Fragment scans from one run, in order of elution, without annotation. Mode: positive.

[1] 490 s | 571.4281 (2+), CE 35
# Mass  rel. int.
117.7800  7
133.0856  19
146.8365  9
151.3548  7
153.0889  7
157.8034  7
163.8063  7
173.4624  100
221.1372  10
225.1077  9
299.2379  10
313.5286  8
333.2534  9
424.0454  8
515.8469  9
822.3685  10

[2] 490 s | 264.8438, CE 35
# Mass  rel. int.
87.0928  97
135.0118  99
161.8232  98
167.9543  100

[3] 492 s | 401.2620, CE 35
# Mass  rel. int.
79.0201  58
89.0593  91
89.0708  55
133.0856  100
226.8186  60
229.7664  61
331.2874  58

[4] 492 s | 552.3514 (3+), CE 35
# Mass  rel. int.
142.7232  22
148.1947  23
173.4601  100
177.1116  36
187.8304  26
193.1540  27
193.4384  23
197.0677  27
211.2952  26
492.7770  31
497.4762  27
535.4535  44
618.8145  29
909.0562  29
950.7640  35
1144.7988  30

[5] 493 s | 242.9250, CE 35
# Mass  rel. int.
58.7695  20
63.1576  17
65.3968  16
66.2908  16
67.7702  17
73.3882  26
74.8241  17
80.6247  20
105.9254  16
135.2354  17
163.2290  18
173.4594  100
197.8505  20
218.9160  18

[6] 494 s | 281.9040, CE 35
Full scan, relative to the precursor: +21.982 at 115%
# Mass  rel. int.
90.9763  100
92.0239  66
178.1696  66
198.1740  70
224.2067  62
227.7904  68

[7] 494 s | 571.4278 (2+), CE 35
# Mass  rel. int.
113.4188  22
118.1315  18
118.5923  16
120.0627  15
127.7208  20
127.7864  21
133.0854  100
136.8669  21
141.9983  23
173.4558  47
173.4649  84
177.1116  35
221.1381  34
233.8562  28
344.8823  27
394.3223  31
449.3366  30
653.4108  28
1047.7089  30

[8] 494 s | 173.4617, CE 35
# Mass  rel. int.
52.3739  54
54.3445  40
56.9176  52
65.5075  45
65.6702  43
74.5183  49
84.6821  54
107.4219  47
112.3793  42
131.4752  42
173.4623  100

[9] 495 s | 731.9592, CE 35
# Mass  rel. int.
85.9504  28
89.0599  100
133.0863  77
147.9313  27
177.1123  52
223.2289  29
412.2082  34
416.0585  30

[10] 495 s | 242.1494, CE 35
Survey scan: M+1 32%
# Mass  rel. int.
86.0595  42
129.1018  100
200.8757  37
224.8469  33

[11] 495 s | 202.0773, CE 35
# Mass  rel. int.
58.0649  3
84.0802  5
144.1013  100
202.0770  46

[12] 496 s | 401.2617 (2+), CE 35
# Mass  rel. int.
89.0594  76
133.0855  44
147.3261  54
147.3366  63
147.3455  69
147.3558  83
147.3652  100
147.3743  62
147.4743  40
152.2927  40
152.8672  41
153.6332  39
168.7478  49
173.4580  76
173.4653  80
182.2085  47
195.8462  45
206.9897  43
237.4399  51
244.0271  55
406.0586  60
770.9879  73

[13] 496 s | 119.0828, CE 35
# Mass  rel. int.
58.0649  66
59.0682  100
59.0727  38
60.0697  8
60.0760  61

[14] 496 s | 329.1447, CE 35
# Mass  rel. int.
70.0648  32
98.9838  100
174.9916  12
183.0755  17
268.2638  9
317.8126  7

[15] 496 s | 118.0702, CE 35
# Mass  rel. int.
58.0649  100
59.0727  64

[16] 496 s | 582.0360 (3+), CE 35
# Mass  rel. int.
147.3415  44
147.3501  54
147.3585  71
147.3678  39
148.0300  29
173.4618  77
177.1112  36
185.1397  30
202.3925  35
223.7825  39
279.5472  35
282.2786  100
422.2230  36
537.5333  83
564.2366  36
568.7913  37
766.5811  39
897.1713  36
1055.6566  42
1190.5010  40
1330.5333  41
1341.0883  43

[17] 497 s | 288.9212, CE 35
# Mass  rel. int.
57.0696  71
90.9763  86
117.8892  37
171.1375  100
280.0147  35

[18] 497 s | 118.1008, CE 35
# Mass  rel. int.
58.0649  100
59.0727  78

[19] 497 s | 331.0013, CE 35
# Mass  rel. int.
67.7793  19
69.3512  23
71.1793  22
92.4546  20
98.9837  100
122.1482  21
147.3521  36
147.3620  27
147.3714  27
147.3806  31
173.4597  48
261.4813  21

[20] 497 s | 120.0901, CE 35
# Mass  rel. int.
58.0649  70
59.0682  12
59.0727  54
60.0652  3
60.0716  6
60.0760  7
61.0794  3
120.0902  100

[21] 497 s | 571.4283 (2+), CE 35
# Mass  rel. int.
109.3987  18
115.3185  19
129.6152  19
133.0854  60
141.8671  21
145.1773  20
147.9494  19
173.4630  100
179.4126  21
181.0773  21
184.2895  21
187.0128  20
194.8956  24
246.7391  24
271.9346  24
276.6044  23
299.3111  26
322.3055  24
428.8384  31
465.5432  25
648.7356  25
1053.8160  26

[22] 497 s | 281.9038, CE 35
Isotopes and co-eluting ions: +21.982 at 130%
# Mass  rel. int.
65.0582  46
79.1044  51
90.9761  100
92.9192  41
117.0010  41
131.0208  42
140.9978  44
143.1897  51
147.9625  44
192.8398  49

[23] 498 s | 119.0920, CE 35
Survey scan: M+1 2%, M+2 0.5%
# Mass  rel. int.
58.0649  29
59.0682  40
59.0727  17
60.0760  26
119.0892  100

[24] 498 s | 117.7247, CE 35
# Mass  rel. int.
58.0649  100
59.0727  52

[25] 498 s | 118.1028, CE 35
# Mass  rel. int.
58.0649  100
59.0727  47

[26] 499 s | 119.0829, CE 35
# Mass  rel. int.
58.0649  84
59.0682  100
59.0727  47
60.0760  74

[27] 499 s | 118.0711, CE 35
# Mass  rel. int.
58.0649  100
59.0727  73

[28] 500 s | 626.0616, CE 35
# Mass  rel. int.
83.1144  37
89.0593  100
133.0853  47
171.1254  38
304.1085  34
379.8064  45
414.3091  40
467.9909  43
496.4085  46
546.2884  38
574.5598  39
574.9195  43

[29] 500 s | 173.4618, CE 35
# Mass  rel. int.
51.3030  9
94.0117  9
96.0798  12
97.8651  10
136.3346  9
155.5275  10
173.4642  100

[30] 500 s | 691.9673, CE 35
# Mass  rel. int.
98.9668  76
104.1259  78
133.1392  85
136.0648  85
140.0678  92
249.0062  100
260.0446  91
508.0679  88

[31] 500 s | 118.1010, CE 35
# Mass  rel. int.
58.0649  100
59.0727  59

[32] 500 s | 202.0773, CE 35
# Mass  rel. int.
79.9501  3
99.0314  3
114.9565  3
144.1015  12
202.0773  100

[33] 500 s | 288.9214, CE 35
# Mass  rel. int.
57.0697  86
90.9765  100
120.1324  36
158.9257  36
171.1374  85
220.9345  55
241.1110  38
273.2266  43

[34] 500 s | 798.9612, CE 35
# Mass  rel. int.
87.0439  40
88.8650  49
89.0594  84
93.0478  44
98.1118  46
107.9155  62
133.0859  77
135.9413  62
171.9564  69
178.1721  100
284.2294  94
289.9865  80
450.3406  88
469.7429  94
648.2350  87

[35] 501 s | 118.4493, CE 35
# Mass  rel. int.
58.0649  100
59.0727  66

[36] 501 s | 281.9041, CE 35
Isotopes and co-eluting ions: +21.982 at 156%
# Mass  rel. int.
90.9763  100
95.0313  40
181.9067  37
206.2528  44

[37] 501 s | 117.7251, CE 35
# Mass  rel. int.
58.0649  100
59.0727  60

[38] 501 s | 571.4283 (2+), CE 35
# Mass  rel. int.
121.7691  32
124.4007  34
133.0855  100
147.3300  41
147.3380  57
147.3482  68
147.3578  81
147.3692  66
147.3777  60
172.7831  46
173.4607  95
177.1113  57
231.5417  46
231.8143  42
239.6247  42
244.3200  46
331.8371  64
378.5084  53
504.6376  56
745.8831  58
768.6964  52
914.6198  62

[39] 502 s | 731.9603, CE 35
# Mass  rel. int.
89.0600  100
133.0864  85
177.1126  42
188.9105  29
243.8626  31
269.3214  31
277.1350  33
431.8305  35
454.0202  37
656.7675  29

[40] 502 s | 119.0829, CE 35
# Mass  rel. int.
58.0649  79
59.0682  100
59.0727  45
60.0760  68

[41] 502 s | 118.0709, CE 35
# Mass  rel. int.
58.0649  100
59.0727  67

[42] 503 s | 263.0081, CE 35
# Mass  rel. int.
82.9679  89
87.9423  62
145.1763  77
147.1711  65
183.8147  73
191.0235  100
231.2422  88

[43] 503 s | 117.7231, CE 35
# Mass  rel. int.
58.0649  100
59.0727  71

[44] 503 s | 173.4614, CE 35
# Mass  rel. int.
50.1640  45
50.8524  51
50.8664  48
52.7865  43
54.7015  50
65.2998  52
79.8034  43
85.4457  49
111.9520  53
173.4619  100

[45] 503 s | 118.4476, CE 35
# Mass  rel. int.
58.0649  100
59.0727  45

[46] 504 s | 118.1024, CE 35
# Mass  rel. int.
58.0648  100
59.0727  64

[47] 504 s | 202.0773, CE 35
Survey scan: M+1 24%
# Mass  rel. int.
91.9603  3
102.0912  3
116.8561  3
144.1014  4
202.0770  100

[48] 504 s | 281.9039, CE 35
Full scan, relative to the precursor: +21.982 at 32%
# Mass  rel. int.
56.2731  44
58.6705  47
71.7947  43
72.7661  47
74.0672  44
80.6226  47
90.9764  100
118.8014  44
173.4576  98
173.4652  95
273.4158  54

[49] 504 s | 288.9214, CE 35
# Mass  rel. int.
57.0696  45
63.0958  30
83.9194  32
90.9763  100
115.9095  31
116.9861  27
171.1373  90

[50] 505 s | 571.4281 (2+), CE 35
# Mass  rel. int.
109.4442  17
110.9799  16
115.8585  18
119.3986  17
125.6834  18
126.8979  18
128.6926  18
133.0852  62
140.1647  20
144.3089  25
167.6019  21
173.4590  100
177.1111  36
185.9587  23
196.1377  26
204.3520  23
205.0108  24
230.3940  27
391.1133  28
446.3112  27
1119.4685  28

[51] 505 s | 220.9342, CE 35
# Mass  rel. int.
69.0569  38
88.0446  40
90.9764  100
95.0105  40
112.1336  39
113.9330  43
153.0924  48
163.9265  43
178.9900  42

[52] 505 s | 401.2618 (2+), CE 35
# Mass  rel. int.
89.0594  54
132.2242  43
135.3238  41
147.3222  42
147.3491  57
147.3589  100
147.3683  76
147.3772  47
158.4033  43
166.9561  43
169.7002  54
173.4596  98
224.8386  50
231.6849  55
253.7641  51
278.3205  53
404.7796  50
450.3924  55
481.2437  55
534.8964  64
563.9208  51
775.6181  56

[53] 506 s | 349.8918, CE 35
# Mass  rel. int.
89.0593  34
90.9762  100
130.9025  36
225.7597  44
263.9960  33
302.2420  41
326.1477  40

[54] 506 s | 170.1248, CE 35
# Mass  rel. int.
58.0649  100
90.0460  54
104.0617  34
118.0408  96
162.0391  27
167.0423  29

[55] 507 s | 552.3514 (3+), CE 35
# Mass  rel. int.
147.2018  32
147.3337  39
147.3433  51
147.3518  57
147.3608  100
147.3697  48
147.3793  31
149.9223  32
171.7395  31
173.4610  100
177.1115  46
198.2913  35
212.2927  37
220.8961  37
254.4094  33
256.0395  44
279.3881  39
396.1900  37
409.9748  40
476.7128  37
501.8185  40
634.7513  41

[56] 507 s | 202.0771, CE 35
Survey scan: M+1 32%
# Mass  rel. int.
58.0287  3
127.8790  3
155.8227  3
202.0771  100

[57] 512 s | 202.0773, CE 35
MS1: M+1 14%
# Mass  rel. int.
52.4223  3
65.2815  3
69.1134  3
69.3135  3
72.3155  3
95.9057  4
102.0509  3
115.4758  3
147.3346  4
147.3434  5
147.3537  6
147.3629  7
147.3730  3
147.3829  3
173.4561  4
173.4639  7
202.0771  100

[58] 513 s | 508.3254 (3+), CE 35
# Mass  rel. int.
133.0855  83
152.0638  30
163.6405  33
173.4567  100
173.4659  63
177.1119  69
196.8638  37
208.1877  34
214.3014  34
221.1371  56
284.3035  35
314.0190  38
363.4890  37
455.5328  38
491.4326  37
546.0105  45
670.3765  44
728.4794  44
931.2088  45
1077.2643  43
1249.1787  43

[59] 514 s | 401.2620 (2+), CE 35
# Mass  rel. int.
89.0594  29
94.5328  8
100.4890  9
112.8953  9
114.4448  10
114.6113  10
119.5495  10
127.7554  12
133.0858  12
160.4551  12
173.4574  100
173.4668  42
177.1114  13
185.7946  15
212.6424  11
217.9354  14
281.0905  14
296.6641  13
341.8264  15
344.0864  15
559.3102  17
630.0800  15

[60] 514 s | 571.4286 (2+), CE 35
# Mass  rel. int.
131.1664  23
133.0855  100
145.9732  26
147.3405  30
147.3504  48
147.3601  50
156.2880  27
173.4584  58
173.4660  33
177.1115  45
185.4713  24
189.9706  27
195.0925  25
195.7607  27
201.5026  26
229.0854  32
281.5046  27
681.8683  35
766.6325  33
878.2487  31
966.7778  32
1015.9838  34

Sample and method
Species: Homo sapiens
Instrument: Obitrap ID-X Tribrid
Study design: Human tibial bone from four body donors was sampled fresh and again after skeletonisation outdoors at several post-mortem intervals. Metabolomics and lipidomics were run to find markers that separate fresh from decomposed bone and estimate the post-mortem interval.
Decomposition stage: Skeletonised
Material: tibial bone
Method: HILIC, positive ESI, metabolomics
Clinical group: deceased body donor
Time: 219 days post-mortem
Dataset: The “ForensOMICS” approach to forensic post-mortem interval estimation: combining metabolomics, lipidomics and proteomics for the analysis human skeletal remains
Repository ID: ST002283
